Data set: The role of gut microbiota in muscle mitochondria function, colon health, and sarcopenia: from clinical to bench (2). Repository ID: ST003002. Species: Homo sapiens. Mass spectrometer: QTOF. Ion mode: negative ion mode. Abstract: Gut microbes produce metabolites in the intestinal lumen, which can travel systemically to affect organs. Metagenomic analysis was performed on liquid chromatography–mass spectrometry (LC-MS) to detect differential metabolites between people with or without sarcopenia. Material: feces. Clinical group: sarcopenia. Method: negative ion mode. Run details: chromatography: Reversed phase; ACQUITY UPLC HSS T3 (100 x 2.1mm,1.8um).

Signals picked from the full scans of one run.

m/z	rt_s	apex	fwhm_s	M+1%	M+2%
462.146	67	1.2e3	2	-	-
252.073	67	1.2e3	2	-	-
82.954	67	1.2e3	2	-	-
350.119	67	1.1e3	2	-	-
92.026	67	1.1e3	2	-	-
386.093	67	1.1e3	2	-	-
140.011	67	1.0e3	2	-	-
217.119	67	1.0e3	3	-	-
368.083	67	9.8e2	2	-	-
228.099	67	9.8e2	2	-	-
134.047	67	7.0e2	2	-	-
128.072	67	6.1e2	2	-	-
94.030	67	5.6e2	4	-	-
231.135	67	5.3e2	2	-	-
497.116	67	5.3e2	2	-	-
97.960	67	5.2e2	33	-	-
214.072	67	5.0e2	3	-	-
85.030	67	4.9e2	11	-	-
443.150	67	4.6e2	2	-	-
217.072	67	4.0e2	2	-	-
245.114	68	1.4e3	6	-	-
170.046	68	1.1e3	3	-	-
147.030	68	9.8e2	4	-	-
234.098	68	8.8e2	3	-	-
133.051	68	8.7e2	2	-	-
292.103	68	8.5e2	3	-	-
163.040	68	6.3e2	2	-	-
257.068	68	6.1e2	3	-	-
215.053	68	5.9e2	2	-	-
327.083	68	5.7e2	2	-	-
142.051	68	5.6e2	7	-	-
305.087	68	5.6e2	4	-	-
290.088	68	5.4e2	3	-	-
203.056	68	5.2e2	6	-	-
304.151	68	4.7e2	2	-	-
288.118	68	4.5e2	2	-	-
302.135	68	4.4e2	4	-	-
287.078	68	4.1e2	5	-	-
272.079	68	4.0e2	5	-	-
319.125	68	4.0e2	2	-	-
187.070	68	3.5e2	2	-	-
201.040	68	8.0e2	2	-	-
366.092	68	7.7e2	2	-	-
424.135	68	6.6e2	2	-	-
238.072	68	5.8e2	11	-	-
341.029	68	5.6e2	5	-	-
191.056	68	3.5e2	2	-	-
374.156	69	9.8e2	3	-	-
110.025	69	7.6e2	2	-	-
155.045	69	5.8e2	2	-	-
357.054	69	4.7e2	2	-	-
384.934	69	4.1e2	23	-	-
346.161	69	3.9e2	3	-	-
367.926	70	7.9e2	2	-	-
115.040	70	4.5e2	6	-	-
201.088	70	3.9e2	3	-	-
194.012	70	3.2e2	2	-	-
259.129	71	6.9e2	4	-	-
229.071	71	5.7e2	6	-	-
212.091	71	3.7e2	3	-	-
229.035	71	3.6e2	4	-	-
145.051	71	3.4e2	5	-	-
981.017	71	3.2e2	4	-	-
269.913	71	2.9e2	3	-	-
87.045	72	1.3e3	3	-	-
412.060	72	5.7e2	2	-	-
186.077	72	4.1e2	4	-	-
288.076	72	4.0e2	3	-	-
303.039	72	3.8e2	2	-	-
123.902	72	3.7e2	4	-	-
250.037	72	3.6e2	2	-	-
225.930	72	3.6e2	3	-	-
215.062	72	3.4e2	3	-	-
87.926	72	3.3e2	10	-	-
131.035	72	9.9e2	5	-	-
109.041	72	4.9e2	3	-	-
220.991	72	4.8e2	3	-	-
184.062	72	4.7e2	6	-	-
228.098	72	4.5e2	2	-	-
266.077	72	3.6e2	2	-	-
292.925	72	3.3e2	2	-	-
287.161	73	7.5e2	4	-	-
271.086	73	3.7e2	4	-	-
213.124	73	3.2e2	2	-	-
116.018	74	5.7e2	10	-	-
265.078	74	5.0e2	2	-	-
955.966	74	2.6e2	3	-	-
221.987	74	5.0e2	4	-	-
296.006	74	4.3e2	2	-	-
210.940	74	3.4e2	3	-	-
216.909	74	2.6e2	5	-	-
281.855	75	1.2e3	5	-	-
127.871	75	1.1e3	23	-	-
291.984	75	1.1e3	3	-	-
261.053	75	9.4e2	3	-	-
73.030	75	7.0e2	5	-	-
206.022	75	5.5e2	4	-	-
240.994	75	5.5e2	5	-	-
271.924	75	3.6e2	2	-	-
143.952	75	3.2e2	2	-	-
194.083	75	3.0e2	2	-	-
173.045	75	2.6e2	7	-	-
251.987	75	2.4e2	3	-	-
94.030	75	8.9e2	4	-	-
236.969	75	7.6e2	5	-	-
285.880	75	6.7e2	4	-	-
217.962	75	5.7e2	6	-	-
206.915	75	3.6e2	5	-	-
281.248	75	2.8e2	4	-	-
983.990	75	2.6e2	5	-	-
257.028	76	6.6e2	3	-	-
267.898	76	6.0e2	3	-	-
287.957	76	6.0e2	3	-	-
120.038	76	5.7e2	5	-	-
201.997	76	4.7e2	4	-	-
55.019	76	3.5e2	2	-	-
161.045	76	8.2e2	12	-	-
119.031	76	2.8e2	4	-	-
159.860	76	2.6e2	4	-	-
176.034	77	1.0e3	9	-	-
385.099	77	4.5e2	2	-	-
254.069	77	4.3e2	5	-	-
389.124	77	3.6e2	2	-	-
365.042	77	1.0e3	3	-	-
535.152	77	9.0e2	2	-	-
387.022	77	6.9e2	3	-	-
409.979	77	6.3e2	3	-	-
352.050	77	4.3e2	3	-	-
305.047	78	5.0e2	3	-	-
429.912	78	4.1e2	2	-	-
287.078	78	3.7e2	5	-	-
389.906	78	3.5e2	2	-	-
227.067	78	9.7e2	4	-	-
391.938	78	8.9e2	4	-	-
283.068	78	5.7e2	4	-	-
108.020	78	4.3e2	4	-	-
427.914	78	4.1e2	2	-	-
325.032	78	3.2e2	2	-	-
393.935	79	5.3e2	3	-	-
550.164	79	3.8e2	2	-	-
263.044	79	3.8e2	3	-	-
145.042	79	3.2e2	2	-	-
150.042	79	1.2e3	4	-	-
318.060	79	9.5e2	4	-	-
345.080	79	8.9e2	4	-	-
380.052	79	8.8e2	3	-	-
158.847	79	3.9e2	34	-	-
305.086	79	3.2e2	6	-	-
201.124	79	3.1e2	2	-	-
320.057	79	2.7e2	3	-	-
197.082	80	4.1e2	2	-	-
145.862	80	4.6e2	12	-	-
215.093	80	3.9e2	3	-	-
340.150	80	3.8e2	3	-	-
141.017	82	3.9e2	9	-	-
121.923	82	3.5e2	4	-	-
245.895	83	4.0e2	6	-	-
232.975	83	3.5e2	4	-	-
227.904	84	5.7e2	45	-	-
181.037	84	3.0e2	2	-	-
201.835	84	2.9e2	6	-	-
189.858	84	3.4e2	10	-	-
103.040	85	1.3e3	7	-	-
177.845	85	8.2e2	29	-	-
223.848	85	7.1e2	12	-	-
181.839	85	3.3e2	12	-	-
180.831	85	3.3e2	5	-	-
247.839	85	2.8e2	4	-	-
125.036	86	9.3e2	4	-	-
243.895	86	4.4e2	5	-	-
103.921	86	1.2e3	67	-	-
215.140	86	6.4e2	8	-	-
158.082	87	5.7e2	7	-	-
198.907	88	3.6e2	8	-	-
185.875	88	3.4e2	10	-	-
159.860	88	3.3e2	4	-	-
139.873	88	3.1e2	5	-	-
203.075	88	5.6e2	6	-	-
184.885	88	4.7e2	14	-	-
114.056	88	3.4e2	6	-	-
495.168	89	1.2e3	6	-	-
363.940	89	2.5e2	4	-	-
153.042	89	9.9e2	6	-	-
468.150	89	6.8e2	6	-	-
302.066	89	4.2e2	4	-	-
89.025	90	3.0e2	10	-	-
167.909	90	3.3e2	6	-	-
382.161	91	4.8e2	6	-	-
1036.995	91	2.3e2	2	-	-
187.007	92	8.4e2	6	-	-
255.858	92	4.9e2	7	-	-
253.861	92	1.2e3	5	-	-
275.907	92	6.0e2	7	-	-
277.905	92	5.3e2	5	-	-
186.856	92	5.0e2	35	-	-
263.976	92	4.5e2	4	-	-
271.939	92	4.0e2	2	-	-
241.928	92	3.3e2	4	-	-
251.863	93	1.1e3	5	-	-
239.932	93	8.9e2	6	-	-
200.863	93	7.1e2	6	-	-
159.066	93	6.5e2	5	-	-
202.860	93	4.1e2	6	-	-
331.960	93	3.2e2	2	-	-
164.071	93	4.8e2	6	-	-
147.046	93	4.6e2	6	-	-
182.896	93	3.8e2	4	-	-
293.038	93	3.6e2	5	-	-
100.040	93	3.3e2	6	-	-
417.129	94	8.2e2	4	-	-
328.010	94	7.5e2	6	-	-
182.046	94	6.8e2	8	-	-
343.976	94	5.4e2	6	-	-
138.056	94	3.0e2	8	-	-
365.958	94	2.9e2	4	-	-
257.077	94	6.6e2	7	-	-
309.004	94	6.6e2	7	-	-
358.940	94	3.5e2	4	-	-
191.035	95	6.2e2	5	-	-
281.248	95	3.3e2	25	-	-
217.119	96	6.3e2	5	-	-
201.835	96	3.0e2	6	-	-
269.913	97	6.8e2	31	-	-
222.952	97	5.0e2	23	-	-
539.140	97	3.0e2	2	-	-
167.882	97	3.0e2	8	-	-
955.969	97	2.7e2	2	-	-
195.769	98	3.9e2	3	-	-
245.895	98	3.5e2	9	-	-
335.065	98	3.8e2	3	-	-
254.067	98	3.7e2	6	-	-
276.073	98	3.6e2	3	-	-
121.923	98	3.3e2	8	-	-
59.015	98	3.1e2	11	-	-
180.831	99	3.1e2	11	-	-
139.873	99	3.0e2	7	-	-
179.841	100	8.3e2	29	-	-
181.839	100	3.5e2	10	-	-
195.906	100	2.8e2	6	-	-
244.129	100	3.9e2	4	-	-
214.880	100	3.6e2	11	-	-
195.933	101	4.8e2	27	-	-
224.826	101	6.2e2	202	-	-
198.907	101	3.3e2	8	-	-
184.884	102	5.8e2	48	-	-
124.891	102	4.1e2	58	-	-
134.047	102	7.7e2	4	-	-
201.124	102	7.4e2	4	-	-
302.066	102	5.9e2	4	-	-
390.953	102	4.6e2	3	-	-
326.110	102	4.1e2	2	-	-
144.066	103	3.6e2	3	-	-
153.017	103	3.2e2	3	-	-
291.876	103	1.3e3	4	-	-
257.897	103	8.4e2	4	-	-
113.025	103	7.4e2	5	-	-
69.035	103	5.2e2	4	-	-
210.900	103	4.9e2	27	-	-
295.870	103	4.1e2	4	-	-
266.950	103	3.5e2	3	-	-
255.899	104	1.3e3	4	-	-
293.873	104	1.1e3	5	-	-
178.834	104	9.9e2	169	-	-
250.983	104	4.0e2	7	-	-
279.233	104	2.5e2	7	-	-
217.119	104	5.9e2	5	-	-
117.055	104	5.5e2	4	-	-
231.977	104	4.1e2	3	-	-
187.108	105	9.3e2	5	-	-
231.135	105	5.9e2	6	-	-
201.835	105	3.4e2	3	-	-
176.837	106	1.1e3	191	-	-
393.893	106	3.6e2	74	-	-
119.947	106	3.0e2	6	-	-
193.816	106	3.9e2	25	-	-
185.875	106	3.8e2	10	-	-
145.862	107	5.5e2	139	-	-
167.909	107	4.1e2	37	-	-
146.046	107	2.6e2	3	-	-
122.894	108	1.3e3	114	-	-
360.007	108	3.0e2	3	-	-
103.055	108	8.7e2	4	-	-
530.127	108	6.6e2	2	-	-
123.902	108	6.3e2	5	-	-
244.129	108	4.6e2	5	-	-
288.936	108	4.4e2	3	-	-
298.016	108	3.6e2	3	-	-
222.030	109	9.4e2	4	-	-
249.049	109	7.8e2	5	-	-
324.913	109	6.6e2	3	-	-
480.028	109	6.5e2	3	-	-
254.975	109	6.2e2	4	-	-
579.146	109	6.0e2	4	-	-
326.909	109	5.9e2	2	-	-
322.060	109	5.1e2	4	-	-
300.991	109	4.4e2	3	-	-
472.057	109	4.3e2	2	-	-
279.019	109	4.2e2	3	-	-
325.035	109	4.1e2	3	-	-
328.010	109	3.9e2	3	-	-
430.092	109	2.9e2	2	-	-
128.036	109	2.7e2	4	-	-
284.021	109	9.8e2	4	-	-
351.132	109	6.8e2	2	-	-
337.025	109	5.5e2	3	-	-
115.040	109	5.3e2	22	-	-
157.863	109	4.9e2	52	-	-
87.926	109	3.1e2	4	-	-
246.075	110	5.5e2	4	-	-
243.897	110	7.1e2	28	-	-
258.144	110	3.8e2	4	-	-
130.943	111	4.9e2	91	-	-
572.113	111	4.4e2	2	-	-
197.765	111	3.7e2	2	-	-
181.839	111	2.9e2	4	-	-
165.042	111	1.2e3	5	-	-
175.061	111	4.2e2	5	-	-
193.816	111	3.0e2	2	-	-
165.912	112	8.0e2	43	-	-
318.165	112	3.2e2	2	-	-
283.092	112	2.5e2	3	-	-
173.082	112	8.2e2	4	-	-
405.919	112	5.1e2	3	-	-
243.916	112	4.7e2	3	-	-
389.991	112	4.6e2	3	-	-
392.965	112	4.6e2	3	-	-
99.045	112	3.1e2	5	-	-
367.944	113	1.4e3	3	-	-
301.104	113	1.2e3	4	-	-
304.079	113	1.0e3	4	-	-
259.130	113	6.8e2	4	-	-
231.135	113	5.9e2	4	-	-
368.098	113	5.7e2	4	-	-
152.036	113	4.6e2	3	-	-
414.035	113	3.7e2	2	-	-
363.942	113	3.0e2	4	-	-
201.124	114	7.0e2	4	-	-
170.884	114	6.3e2	123	-	-
241.920	114	5.7e2	3	-	-
108.046	114	3.7e2	3	-	-
267.939	114	3.6e2	8	-	-
185.875	114	3.0e2	5	-	-
955.966	114	2.7e2	9	-	-
210.900	115	4.2e2	31	-	-
402.102	115	3.6e2	4	-	-
180.831	115	3.2e2	10	-	-
198.907	115	3.0e2	8	-	-
124.041	115	8.5e2	7	-	-
595.140	115	5.5e2	2	-	-
279.134	115	3.5e2	2	-	-
173.045	115	3.5e2	3	-	-
146.046	115	2.4e2	6	-	-
253.131	116	1.0e3	3	-	-
99.046	116	3.1e2	2	-	-
210.124	116	3.8e2	2	-	-
288.156	117	5.3e2	3	-	-
167.882	118	2.9e2	9	-	-
190.051	118	5.9e2	9	-	-
90.986	118	3.9e2	3	-	-
983.993	118	3.0e2	5	-	-
203.886	119	5.2e2	114	-	-
139.873	119	2.7e2	5	-	-
563.150	119	7.4e2	3	-	-
236.056	119	7.2e2	9	-	-
258.146	119	4.0e2	2	-	-
185.875	120	3.8e2	4	-	-
186.856	120	3.6e2	3	-	-
119.037	120	2.4e2	5	-	-
144.045	120	8.0e2	6	-	-
188.036	120	4.4e2	3	-	-
214.880	120	4.1e2	31	-	-
530.128	121	8.3e2	2	-	-
97.960	121	4.3e2	50	-	-
570.134	121	6.4e2	3	-	-
158.082	122	7.0e2	3	-	-
255.899	122	6.1e2	2	-	-
229.155	122	5.7e2	6	-	-
293.874	122	4.5e2	2	-	-
257.896	122	4.1e2	3	-	-
254.948	122	2.7e2	4	-	-
330.167	122	5.5e2	3	-	-
288.156	122	3.3e2	2	-	-
193.816	122	2.8e2	8	-	-
316.071	123	7.6e2	3	-	-
187.061	123	3.8e2	5	-	-
132.902	123	3.5e2	2	-	-
437.213	123	1.0e3	2	-	-
303.080	123	9.9e2	3	-	-
259.129	123	9.8e2	4	-	-
271.014	123	9.7e2	3	-	-
338.052	123	9.6e2	3	-	-
254.079	123	7.9e2	4	-	-
276.061	123	7.4e2	3	-	-
361.009	123	4.9e2	2	-	-
300.105	123	3.9e2	3	-	-
382.938	124	6.3e2	2	-	-
281.248	124	3.0e2	4	-	-
282.108	124	4.2e2	3	-	-
923.321	125	8.4e2	3	44	-
115.041	125	3.0e2	5	-	-
